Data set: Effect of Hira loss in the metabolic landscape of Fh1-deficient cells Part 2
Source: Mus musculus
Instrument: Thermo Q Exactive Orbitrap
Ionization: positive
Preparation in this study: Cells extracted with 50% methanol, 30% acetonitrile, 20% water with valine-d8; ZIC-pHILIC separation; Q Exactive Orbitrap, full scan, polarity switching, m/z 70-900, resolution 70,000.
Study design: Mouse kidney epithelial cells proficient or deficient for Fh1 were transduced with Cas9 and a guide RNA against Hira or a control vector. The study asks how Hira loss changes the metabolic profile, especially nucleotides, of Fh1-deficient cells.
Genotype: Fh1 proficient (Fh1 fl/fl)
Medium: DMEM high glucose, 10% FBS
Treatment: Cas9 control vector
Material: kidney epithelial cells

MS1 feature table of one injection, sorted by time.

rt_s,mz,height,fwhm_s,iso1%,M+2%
915,424.186,2.8e5,19,-,-
915,188.139,2.7e5,14,-,-
915,212.178,1.9e5,11,-,-
915,357.253,1.6e5,19,-,-
915,112.076,1.5e5,22,-,-
916,129.102,1.0e6,13,12,-
916,84.081,9.2e5,12,-,-
916,136.076,7.6e5,258,-,-
916,293.218,5.1e5,10,-,-
916,203.223,3.0e5,12,-,-
916,112.112,2.5e5,15,-,-
916,270.148,2.4e5,108,-,-
916,618.073,2.3e5,11,-,-
916,387.030,2.2e5,20,-,-
916,212.127,2.0e5,28,-,-
916,103.131,1.5e5,176,-,-
916,511.155,1.3e5,8,-,-
916,413.164,1.3e5,9,-,-
916,101.107,1.2e5,22,-,-
916,709.790,1.2e5,22,-,-
918,340.190,6.4e5,13,15,-
918,212.010,1.7e5,47,-,-
918,89.071,1.4e5,162,-,-
919,129.139,7.8e5,18,-,-
919,212.084,7.3e5,85,-,-
919,399.144,2.5e5,26,-,-
919,706.081,1.2e5,8,-,-
920,128.071,2.6e5,27,-,-
920,212.134,1.2e5,19,-,-
921,405.172,1.3e5,20,-,-
923,98.984,7.2e5,10,-,-
923,88.076,6.8e5,148,-,-
923,212.112,1.5e5,11,-,-
923,252.003,1.2e5,213,-,-
924,79.021,9.8e5,29,-,-
924,236.073,1.9e5,43,-,-
924,831.027,1.8e5,8,-,-
924,831.113,1.6e5,15,-,-
925,188.176,4.0e5,53,-,-
925,445.165,3.2e5,19,-,-
